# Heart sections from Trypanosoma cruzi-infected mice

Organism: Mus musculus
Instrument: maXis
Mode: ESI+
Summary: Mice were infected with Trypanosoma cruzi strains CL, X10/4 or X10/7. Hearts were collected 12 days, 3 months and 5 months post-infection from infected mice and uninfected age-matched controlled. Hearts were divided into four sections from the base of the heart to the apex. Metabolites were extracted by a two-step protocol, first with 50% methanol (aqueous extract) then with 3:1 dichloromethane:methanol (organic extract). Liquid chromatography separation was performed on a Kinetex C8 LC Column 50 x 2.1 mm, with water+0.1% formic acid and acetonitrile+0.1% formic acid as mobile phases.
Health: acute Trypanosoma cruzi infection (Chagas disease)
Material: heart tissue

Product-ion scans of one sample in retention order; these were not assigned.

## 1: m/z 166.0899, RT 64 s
84.964	35
88.959	9
91.056	9
93.071	7
103.057	21
105.047	7
118.949	11
120.085	100
124.092	6
138.994	9

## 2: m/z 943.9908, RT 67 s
342.923	38
418.867	32
430.848	60
431.745	50
503.112	32
514.884	58
548.298	58
594.153	40
778.567	47
858.965	100

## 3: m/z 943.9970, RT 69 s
449.241	7
453.915	7
494.760	10
508.028	7
550.777	8
677.981	12
682.764	7
703.122	11
940.583	8
943.992	100

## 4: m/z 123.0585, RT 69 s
78.037	17
80.054	68
96.048	9
107.036	4
123.058	100

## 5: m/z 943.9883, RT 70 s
327.217	15
337.875	16
384.782	13
463.743	16
512.069	11
519.277	19
562.794	12
844.894	25
922.014	17
943.987	100

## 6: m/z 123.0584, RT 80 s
80.053	77
94.075	6
96.047	37
106.029	9
123.059	100

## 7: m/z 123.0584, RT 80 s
78.035	5
80.054	59
81.059	3
96.049	13
97.047	4
106.029	2
123.059	100

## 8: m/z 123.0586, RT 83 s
78.038	6
80.054	84
80.098	4
86.997	5
96.048	19
123.059	100

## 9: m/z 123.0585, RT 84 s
80.054	33
81.056	4
85.943	3
96.047	15
105.051	20
117.027	6
123.059	100

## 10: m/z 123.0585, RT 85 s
78.037	5
80.053	61
81.057	2
85.965	6
95.054	7
105.047	5
105.075	5
106.033	5
121.043	5
123.059	100

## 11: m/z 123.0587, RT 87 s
78.039	6
80.053	72
81.062	6
81.886	3
96.050	26
106.034	4
123.059	100

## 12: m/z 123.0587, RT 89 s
78.038	11
80.053	69
96.043	4
105.052	6
106.032	4
123.058	100

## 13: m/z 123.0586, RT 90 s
78.037	5
80.053	49
96.050	12
106.031	4
108.059	2
123.059	100

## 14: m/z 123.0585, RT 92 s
78.039	24
79.048	8
80.054	64
80.890	2
81.059	6
86.028	3
96.047	28
97.047	4
113.022	5
123.058	100

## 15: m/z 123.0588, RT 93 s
78.038	18
80.052	54
96.049	15
105.051	5
123.058	100

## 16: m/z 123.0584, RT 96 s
78.038	15
80.054	83
81.059	5
96.046	9
99.008	5
103.999	5
123.057	100

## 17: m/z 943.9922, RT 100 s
139.010	13
370.894	8
430.886	9
437.988	9
464.832	9
656.816	10
679.482	8
704.833	10
770.953	10
943.991	100

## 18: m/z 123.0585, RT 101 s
78.036	5
80.053	85
96.047	35
123.059	100

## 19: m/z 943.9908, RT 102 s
80.950	8
152.939	13
375.928	8
404.491	13
469.340	14
552.962	6
636.760	8
675.856	7
916.996	5
943.989	100

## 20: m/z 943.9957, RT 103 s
366.425	16
450.304	15
519.845	6
523.974	10
563.827	15
565.912	6
613.061	9
706.373	11
891.612	8
943.992	100

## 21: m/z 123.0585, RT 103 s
78.038	11
78.996	5
79.041	2
80.054	36
96.051	20
97.007	5
105.056	3
108.063	3
123.059	100

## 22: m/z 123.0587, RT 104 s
78.037	3
80.053	83
81.058	9
95.068	5
96.050	12
97.048	4
109.008	6
123.058	100

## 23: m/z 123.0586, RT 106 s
80.053	80
95.044	6
95.064	5
96.032	6
96.049	25
98.995	5
106.031	4
108.058	5
115.007	4
123.058	100

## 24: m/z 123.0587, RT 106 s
78.038	32
80.053	82
96.049	27
97.051	6
105.048	6
123.058	100

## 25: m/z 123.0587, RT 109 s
78.038	26
80.054	64
96.046	10
105.072	4
106.035	6
123.058	100

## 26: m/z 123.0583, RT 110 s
78.036	14
80.053	68
96.049	16
96.998	5
123.059	100

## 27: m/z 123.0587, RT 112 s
78.037	9
80.053	61
96.048	15
99.007	3
123.059	100

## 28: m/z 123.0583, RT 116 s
78.036	4
80.053	41
93.071	4
96.049	11
105.052	5
123.060	100

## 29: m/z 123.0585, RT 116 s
78.039	14
79.003	1
79.057	4
80.054	94
81.049	4
96.048	27
104.962	5
123.059	100

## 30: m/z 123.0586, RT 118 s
78.037	4
80.053	85
96.047	15
99.006	3
123.059	100

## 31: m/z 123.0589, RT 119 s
80.054	91
95.063	9
96.049	17
106.032	7
123.058	100

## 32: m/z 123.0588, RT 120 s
78.039	15
80.052	89
80.988	6
96.046	7
97.014	10
106.030	6
123.059	100

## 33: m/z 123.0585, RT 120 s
78.041	7
79.059	10
80.053	100
96.050	32
105.048	6
123.058	85

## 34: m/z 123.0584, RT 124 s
80.053	60
96.048	23
105.045	3
123.059	100

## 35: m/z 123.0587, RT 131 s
78.039	10
79.047	5
80.054	100
96.046	16
106.029	10
123.059	89

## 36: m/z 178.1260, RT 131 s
91.057	100
92.062	9
103.040	3
108.965	3
119.055	36
120.103	4
134.103	4
140.966	3
146.972	3
178.126	33

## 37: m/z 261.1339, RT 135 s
84.083	22
108.051	11
124.081	10
125.063	12
129.071	9
159.108	11
160.953	11
177.007	10
210.869	13
261.135	100

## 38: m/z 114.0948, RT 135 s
79.057	13
90.951	12
96.082	5
97.074	10
114.095	100

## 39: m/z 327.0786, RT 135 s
91.058	10
106.059	21
108.072	12
134.051	100
145.075	12
149.071	11
175.075	21
247.122	88
248.122	17
327.076	10

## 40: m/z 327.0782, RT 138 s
81.047	10
106.055	13
108.072	47
134.050	100
135.053	11
147.078	16
175.078	36
247.121	94
248.121	12
255.091	9

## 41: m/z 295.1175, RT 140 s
79.062	35
95.053	36
118.077	30
119.045	30
119.090	35
134.062	34
137.052	39
148.079	29
180.111	29
295.113	100

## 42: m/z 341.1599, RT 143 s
91.058	70
95.055	48
95.091	35
97.068	64
111.047	46
117.075	51
119.089	38
143.087	35
209.082	88
341.161	100

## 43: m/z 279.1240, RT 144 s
81.074	78
87.048	59
91.055	85
93.076	68
95.052	100
121.047	48
121.065	61
143.088	79
193.128	63
277.106	79

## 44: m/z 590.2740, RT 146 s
86.101	34
91.059	30
93.074	25
98.986	25
104.110	30
105.072	22
119.087	19
125.004	29
131.087	29
184.077	100

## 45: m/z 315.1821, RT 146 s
92.052	56
97.068	19
108.050	20
109.067	27
110.068	35
111.048	41
119.090	33
123.084	48
156.079	100
313.085	46

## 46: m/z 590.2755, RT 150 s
81.036	35
86.100	37
91.057	24
93.072	25
98.988	37
105.073	24
119.089	33
123.084	26
125.002	53
184.075	100

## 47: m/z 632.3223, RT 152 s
86.100	38
91.058	5
93.073	5
97.067	7
104.110	28
109.106	6
125.004	23
184.076	100
185.080	7
632.322	6

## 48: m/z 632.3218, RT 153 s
86.100	29
104.110	25
119.090	5
123.082	4
125.004	16
184.076	100
185.082	5
256.098	4
312.120	5
632.317	6

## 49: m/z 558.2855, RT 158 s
79.057	40
86.101	64
91.058	41
93.073	27
98.988	40
121.104	21
125.003	39
129.075	31
155.015	22
184.077	100

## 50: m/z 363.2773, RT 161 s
91.057	11
95.054	12
121.017	23
123.085	14
137.014	31
153.006	31
155.023	36
157.002	28
171.017	100
251.152	17

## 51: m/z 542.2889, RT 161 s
79.057	41
81.073	30
86.100	59
91.057	64
104.110	54
105.073	43
131.088	40
147.086	37
157.108	31
184.074	100

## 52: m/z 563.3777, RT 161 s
86.100	19
93.074	8
104.111	8
105.071	6
121.103	7
123.058	7
123.084	9
125.004	18
184.077	48
563.377	100

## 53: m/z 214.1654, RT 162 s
77.009	12
79.025	100
80.025	10
81.003	9
81.075	7
85.054	8
93.040	10
95.020	17
117.078	23
191.148	8

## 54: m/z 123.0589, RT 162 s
79.057	7
79.963	5
80.055	100
83.067	10
95.084	7
96.046	21
108.061	8
123.058	69

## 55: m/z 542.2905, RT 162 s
79.058	71
86.100	84
91.058	100
95.052	46
98.987	43
104.110	44
123.083	59
125.003	78
131.089	57
184.078	60

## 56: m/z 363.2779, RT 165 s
75.032	25
79.024	33
79.059	13
95.090	23
131.088	21
137.011	43
155.021	54
171.016	100
175.016	13
184.076	14

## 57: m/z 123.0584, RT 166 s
80.052	55
81.057	13
96.047	10
123.058	100

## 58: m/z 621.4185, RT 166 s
84.086	7
86.100	29
109.104	8
123.083	15
125.003	26
126.008	7
184.077	100
193.083	7
619.403	27
621.418	46

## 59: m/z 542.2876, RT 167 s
81.074	37
86.101	50
91.058	21
95.090	35
98.989	27
123.056	23
123.081	22
125.002	37
131.087	21
184.077	100

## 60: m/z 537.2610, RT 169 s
86.100	32
95.090	13
99.048	12
104.110	19
107.089	33
119.090	47
123.059	100
125.002	19
135.091	11
184.077	43

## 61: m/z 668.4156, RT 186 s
86.100	30
87.103	3
98.988	2
104.112	3
125.003	21
143.014	2
184.076	100
185.079	6
618.375	3
668.415	2

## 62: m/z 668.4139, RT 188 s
81.038	7
84.084	3
86.100	26
104.110	3
125.003	26
129.106	2
184.077	100
185.080	6
341.313	3
475.345	5

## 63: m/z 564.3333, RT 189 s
85.032	10
86.100	46
87.103	4
98.988	5
125.004	31
184.077	100
185.081	4
313.282	4
423.313	16
424.316	7

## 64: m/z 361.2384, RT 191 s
81.072	16
87.105	13
93.072	12
105.051	12
121.104	20
163.078	16
164.024	12
184.076	12
219.108	12
361.237	100

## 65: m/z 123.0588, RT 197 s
78.037	8
80.054	100
96.048	29
106.111	4
123.059	70

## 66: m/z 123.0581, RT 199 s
78.038	8
80.053	39
96.047	48
106.033	8
123.058	100

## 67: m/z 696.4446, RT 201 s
81.037	1
86.100	27
87.103	2
98.988	1
104.111	1
125.003	21
184.076	100
185.080	6
646.408	4
696.447	4

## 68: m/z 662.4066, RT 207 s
86.100	35
87.103	2
98.989	4
104.109	2
125.003	29
184.077	100
185.079	7
521.386	2
660.428	2
662.402	2

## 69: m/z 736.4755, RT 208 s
86.100	25
98.988	2
104.110	1
125.003	18
184.077	100
185.080	6
477.357	1
686.441	3
687.449	1
736.479	2

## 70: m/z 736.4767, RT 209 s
81.037	2
86.100	23
98.988	2
104.113	2
125.003	20
143.013	2
184.077	100
185.080	6
186.082	2
686.436	3

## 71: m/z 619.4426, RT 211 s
81.036	2
86.101	35
87.102	2
98.988	3
125.003	31
143.014	3
184.077	100
185.080	10
477.362	3
619.444	40

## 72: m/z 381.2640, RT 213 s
86.100	8
92.062	10
93.075	11
105.048	13
131.004	11
155.986	7
157.105	14
217.205	9
350.076	10
381.263	100

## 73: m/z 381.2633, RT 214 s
79.059	20
84.080	12
86.099	19
107.087	11
135.119	14
197.081	11
255.125	11
293.140	13
325.670	11
381.265	100

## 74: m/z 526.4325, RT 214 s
86.100	72
89.063	29
98.988	23
104.110	60
125.004	38
133.090	17
184.076	100
327.205	28
524.381	22
526.440	26

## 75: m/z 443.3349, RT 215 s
84.084	2
85.032	29
125.001	4
172.115	3
179.138	2
184.076	8
257.195	3
274.010	3
335.288	2
443.336	100

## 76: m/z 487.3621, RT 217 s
85.032	6
109.067	4
112.115	4
135.049	4
173.997	6
177.111	5
183.012	5
184.076	13
305.159	5
487.362	100

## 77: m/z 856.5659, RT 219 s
81.074	1
86.100	16
93.073	1
104.111	1
125.004	13
143.014	1
184.077	100
185.081	6
854.553	2
856.555	2

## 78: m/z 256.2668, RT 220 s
74.991	4
81.073	7
83.091	10
88.081	10
102.096	10
115.100	4
145.105	3
191.096	3
194.197	4
256.267	100

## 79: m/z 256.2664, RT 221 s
81.071	3
85.104	2
86.072	2
88.079	23
102.095	7
109.106	2
116.111	2
121.104	2
228.238	2
256.267	100

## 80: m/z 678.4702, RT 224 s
86.100	20
87.102	2
98.989	3
104.111	2
125.004	20
143.013	2
184.076	100
185.080	8
676.431	1
678.478	4

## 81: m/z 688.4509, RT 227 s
86.100	25
87.104	3
91.059	2
98.986	3
104.110	3
125.004	26
143.015	2
184.077	100
185.077	5
688.451	4

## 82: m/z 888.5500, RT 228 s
81.075	1
86.100	18
87.104	1
91.057	2
104.110	2
105.074	1
125.003	13
184.076	100
185.079	8
341.310	2

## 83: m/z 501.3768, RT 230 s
85.030	8
86.099	13
91.058	8
126.987	8
151.968	8
184.081	10
188.007	9
237.118	9
337.104	8
501.380	100

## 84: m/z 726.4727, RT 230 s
86.100	22
91.057	2
98.987	3
104.108	1
125.003	20
143.018	2
184.077	100
185.080	5
186.079	2
726.475	3

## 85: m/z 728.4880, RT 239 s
86.100	29
87.102	2
91.059	1
98.987	2
104.111	3
125.003	25
166.066	1
184.077	100
185.080	6
728.485	3

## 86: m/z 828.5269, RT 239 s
81.073	2
86.100	15
98.989	1
104.110	2
125.002	13
131.090	1
184.076	100
185.080	4
341.309	1
828.537	2

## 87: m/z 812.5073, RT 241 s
81.074	1
86.100	20
91.057	1
104.110	2
125.003	17
184.076	100
185.078	5
186.081	1
341.311	1

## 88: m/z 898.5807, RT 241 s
86.100	16
87.104	1
98.987	1
104.111	3
125.003	12
184.076	100
185.079	6
896.560	1
898.579	2

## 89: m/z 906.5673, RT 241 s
86.100	16
87.103	2
104.111	2
125.003	14
184.076	100
185.080	6
906.576	1

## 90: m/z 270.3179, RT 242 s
79.057	9
85.064	11
109.103	9
131.018	7
165.957	10
171.021	10
270.320	100

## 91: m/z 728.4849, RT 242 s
86.100	21
87.104	3
104.109	2
117.075	1
125.003	19
126.005	2
129.107	1
184.077	100
185.080	5
728.485	4

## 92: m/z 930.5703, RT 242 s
86.100	17
125.003	11
184.077	100
185.078	5
186.080	1
930.574	1

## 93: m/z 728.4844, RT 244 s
86.100	22
87.102	2
95.089	2
104.111	3
119.089	2
125.003	15
184.076	100
185.080	4
584.431	2
728.493	4

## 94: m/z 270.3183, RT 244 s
85.106	11
89.060	7
95.049	12
116.966	7
129.072	10
136.120	13
142.079	8
171.013	9
173.106	12
270.321	100

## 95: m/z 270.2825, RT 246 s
81.074	6
107.060	5
121.089	5
125.002	5
131.091	6
134.109	5
140.987	5
182.072	5
186.187	6
270.282	100

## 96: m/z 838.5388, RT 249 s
79.057	2
86.100	19
87.104	1
95.089	2
104.109	2
105.073	1
125.003	17
184.076	100
185.080	7
836.537	1

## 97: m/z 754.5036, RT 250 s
86.100	21
98.988	2
104.109	1
125.003	22
184.077	100
185.080	5
754.502	3

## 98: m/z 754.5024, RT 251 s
86.100	24
87.104	2
98.989	3
104.110	2
125.003	22
143.015	1
184.077	100
185.081	3
754.502	4

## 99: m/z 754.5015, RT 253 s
79.057	2
86.100	25
87.102	1
95.088	2
104.111	2
125.003	16
143.012	1
184.076	100
185.078	6
754.500	1

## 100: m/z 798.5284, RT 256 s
79.058	2
86.100	17
91.058	1
95.089	2
98.988	1
104.110	2
125.003	16
184.077	100
185.079	4
798.536	1
